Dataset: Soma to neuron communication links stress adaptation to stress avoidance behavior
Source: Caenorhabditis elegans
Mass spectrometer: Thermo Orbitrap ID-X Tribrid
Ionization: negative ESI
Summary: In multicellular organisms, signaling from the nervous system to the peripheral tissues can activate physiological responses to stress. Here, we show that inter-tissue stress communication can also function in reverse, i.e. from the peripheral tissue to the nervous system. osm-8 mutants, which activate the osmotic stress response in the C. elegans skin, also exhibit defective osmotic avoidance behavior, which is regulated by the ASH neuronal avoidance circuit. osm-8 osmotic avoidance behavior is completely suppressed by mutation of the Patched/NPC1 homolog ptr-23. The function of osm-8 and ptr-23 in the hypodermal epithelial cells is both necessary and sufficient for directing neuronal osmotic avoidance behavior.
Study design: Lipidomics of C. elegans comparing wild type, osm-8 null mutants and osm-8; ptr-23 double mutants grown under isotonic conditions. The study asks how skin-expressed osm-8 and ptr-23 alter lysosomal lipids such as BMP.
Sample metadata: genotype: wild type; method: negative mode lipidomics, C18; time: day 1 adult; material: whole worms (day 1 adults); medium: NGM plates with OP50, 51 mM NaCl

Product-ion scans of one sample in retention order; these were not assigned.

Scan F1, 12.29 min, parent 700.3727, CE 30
90.082 / 16,
122.996 / 19,
163.804 / 19,
271.960 / 15,
359.186 / 100,
478.525 / 18,
657.840 / 16

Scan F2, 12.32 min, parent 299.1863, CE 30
59.014 / 93,
63.986 / 30,
87.009 / 44,
124.140 / 30,
299.189 / 100

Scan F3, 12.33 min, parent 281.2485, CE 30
237.186 / 1,
281.249 / 100

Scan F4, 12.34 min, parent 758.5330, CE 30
168.044 / 6,
255.232 / 5,
267.233 / 100,
268.236 / 49,
269.240 / 19,
281.210 / 3,
281.220 / 2,
281.249 / 90,
282.252 / 82,
283.258 / 37,
295.265 / 6,
318.102 / 3,
493.316 / 5,
494.316 / 4,
664.862 / 4

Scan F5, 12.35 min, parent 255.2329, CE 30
87.009 / 1,
255.233 / 100

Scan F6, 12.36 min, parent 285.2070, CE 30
59.014 / 100,
285.208 / 96

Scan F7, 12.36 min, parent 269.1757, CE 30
72.993 / 64,
269.179 / 100

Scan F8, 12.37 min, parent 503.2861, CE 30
59.014 / 100,
87.009 / 56,
97.065 / 64,
415.002 / 59

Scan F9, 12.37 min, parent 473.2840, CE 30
59.014 / 36,
202.147 / 8,
212.107 / 8,
392.861 / 8,
473.283 / 100

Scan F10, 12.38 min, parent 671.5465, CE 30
75.144 / 86,
113.099 / 89,
119.063 / 90,
143.408 / 88,
167.361 / 92,
417.672 / 100

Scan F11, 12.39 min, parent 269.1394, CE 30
109.884 / 100

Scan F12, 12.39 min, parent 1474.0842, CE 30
253.217 / 100,
255.238 / 18,
267.234 / 62,
269.249 / 42,
637.250 / 12,
702.509 / 65,
796.445 / 13,
1026.172 / 14

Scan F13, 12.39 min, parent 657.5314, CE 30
83.623 / 86,
83.855 / 100,
122.460 / 86,
160.346 / 84,
217.053 / 75,
516.963 / 79

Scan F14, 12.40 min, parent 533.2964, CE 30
59.014 / 100,
132.937 / 66,
189.137 / 69,
304.372 / 78,
370.766 / 78,
488.058 / 83

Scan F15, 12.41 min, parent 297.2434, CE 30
297.173 / 5,
297.203 / 8,
297.243 / 100,
297.281 / 14

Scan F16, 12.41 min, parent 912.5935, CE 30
103.417 / 3,
128.180 / 3,
141.017 / 100,
281.249 / 5,
326.561 / 4,
470.778 / 3

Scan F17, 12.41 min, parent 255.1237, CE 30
255.126 / 1,
255.162 / 1,
255.197 / 11,
255.233 / 100,
255.260 / 2

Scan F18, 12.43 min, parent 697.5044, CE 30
113.061 / 39,
121.909 / 37,
277.218 / 100,
279.232 / 76,
404.949 / 38,
445.355 / 40

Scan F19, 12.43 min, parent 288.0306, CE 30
59.014 / 100,
111.109 / 2,
185.964 / 6,
203.972 / 12,
227.973 / 16,
228.984 / 4

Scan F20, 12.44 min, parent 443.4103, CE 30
59.014 / 100,
265.777 / 8,
315.772 / 8,
357.977 / 9,
359.154 / 35,
427.215 / 18

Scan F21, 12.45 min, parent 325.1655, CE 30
281.247 / 100

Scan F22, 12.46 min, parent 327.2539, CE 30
59.014 / 60,
101.037 / 19,
113.061 / 31,
154.070 / 17,
184.910 / 18,
245.781 / 18,
309.246 / 24,
327.258 / 100

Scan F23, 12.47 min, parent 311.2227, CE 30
223.207 / 75,
311.223 / 100

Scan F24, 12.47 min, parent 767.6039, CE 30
255.234 / 46,
277.219 / 43,
279.234 / 59,
283.265 / 56,
305.249 / 100,
313.854 / 19,
518.813 / 20

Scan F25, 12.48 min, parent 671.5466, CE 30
84.785 / 99,
97.696 / 97,
97.845 / 86,
104.398 / 97,
110.851 / 97,
186.760 / 100,
606.199 / 98

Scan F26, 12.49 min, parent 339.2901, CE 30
105.863 / 7,
339.290 / 100

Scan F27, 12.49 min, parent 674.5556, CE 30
72.735 / 100,
127.425 / 85,
332.518 / 92

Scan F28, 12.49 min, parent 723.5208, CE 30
119.829 / 100,
173.517 / 92,
300.738 / 95

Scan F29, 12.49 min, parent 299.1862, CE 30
59.014 / 78,
73.029 / 35,
87.009 / 58,
299.188 / 100

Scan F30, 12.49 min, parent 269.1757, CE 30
208.812 / 54,
269.178 / 100

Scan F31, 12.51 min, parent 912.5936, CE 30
123.858 / 6,
141.017 / 100,
233.250 / 5,
567.540 / 6,
723.109 / 5

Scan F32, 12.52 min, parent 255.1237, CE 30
127.931 / 100

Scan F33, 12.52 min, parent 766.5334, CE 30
92.068 / 11,
111.046 / 29,
140.012 / 17,
258.231 / 17,
277.220 / 29,
279.233 / 100,
280.237 / 59,
281.247 / 20,
283.265 / 52,
284.269 / 46,
285.271 / 32,
286.272 / 12,
301.217 / 18,
302.220 / 61,
303.224 / 48,
304.230 / 19,
305.248 / 21,
307.265 / 46,
308.268 / 23,
653.605 / 17

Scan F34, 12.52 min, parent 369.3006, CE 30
59.014 / 45,
156.857 / 24,
201.972 / 25,
260.015 / 24,
369.298 / 100

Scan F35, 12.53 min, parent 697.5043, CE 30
99.386 / 85,
189.225 / 85,
221.331 / 77,
279.230 / 100,
597.289 / 96

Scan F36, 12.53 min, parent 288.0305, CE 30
59.014 / 100,
124.114 / 2,
185.963 / 3,
203.973 / 9,
227.974 / 15,
228.979 / 2,
229.990 / 3

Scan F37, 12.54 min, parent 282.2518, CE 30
58.043 / 7,
61.025 / 6,
63.087 / 7,
71.012 / 7,
184.235 / 6,
282.252 / 100

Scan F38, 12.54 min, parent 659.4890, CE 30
113.954 / 100,
121.065 / 95,
275.975 / 96,
537.985 / 83,
543.286 / 94,
551.011 / 88

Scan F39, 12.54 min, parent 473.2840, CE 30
53.518 / 8,
54.677 / 5,
59.014 / 27,
143.072 / 7,
267.567 / 5,
473.282 / 100

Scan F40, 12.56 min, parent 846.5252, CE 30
196.038 / 4,
257.227 / 19,
283.264 / 58,
284.270 / 5,
301.217 / 100,
302.220 / 5,
480.309 / 13,
665.951 / 4,
764.522 / 26

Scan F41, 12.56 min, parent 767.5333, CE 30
140.012 / 24,
196.039 / 9,
257.228 / 14,
258.232 / 22,
259.234 / 10,
277.218 / 8,
279.233 / 75,
280.237 / 35,
281.248 / 36,
282.252 / 12,
283.266 / 50,
284.268 / 71,
285.271 / 39,
286.274 / 16,
301.218 / 68,
302.221 / 100,
302.263 / 7,
303.224 / 63,
304.227 / 29,
305.249 / 24,
306.252 / 20,
307.265 / 22,
308.268 / 12,
313.700 / 6,
331.092 / 6,
482.316 / 15,
767.533 / 38

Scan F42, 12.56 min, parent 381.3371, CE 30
53.758 / 16,
58.283 / 16,
60.518 / 14,
81.723 / 15,
115.755 / 15,
156.379 / 16,
381.334 / 100

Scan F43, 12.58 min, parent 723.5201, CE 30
108.101 / 79,
298.153 / 100,
343.877 / 83,
461.253 / 79,
514.410 / 95,
601.967 / 85

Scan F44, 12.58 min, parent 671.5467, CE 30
140.045 / 88,
456.377 / 84,
622.075 / 87,
653.310 / 100

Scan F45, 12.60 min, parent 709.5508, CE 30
140.012 / 2,
241.217 / 29,
242.220 / 3,
269.127 / 3,
288.293 / 100,
289.297 / 7,
438.266 / 3,
709.558 / 7

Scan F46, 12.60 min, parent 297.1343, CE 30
245.179 / 100

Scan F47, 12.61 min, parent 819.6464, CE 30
255.231 / 53,
267.892 / 50,
281.249 / 100,
282.251 / 90,
295.265 / 54,
296.268 / 80,
746.561 / 73

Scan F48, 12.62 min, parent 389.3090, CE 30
59.014 / 100,
65.461 / 5,
75.330 / 6,
79.851 / 6,
87.009 / 8,
97.066 / 8,
143.444 / 6

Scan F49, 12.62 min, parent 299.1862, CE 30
59.014 / 86,
77.874 / 26,
87.009 / 31,
136.956 / 28,
175.929 / 25,
238.296 / 27,
299.190 / 100

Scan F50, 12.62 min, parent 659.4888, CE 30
191.046 / 100,
239.849 / 81,
274.054 / 88,
458.974 / 88,
477.999 / 89

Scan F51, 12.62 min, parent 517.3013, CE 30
59.014 / 100,
99.045 / 44,
100.933 / 49,
140.160 / 40,
467.300 / 41
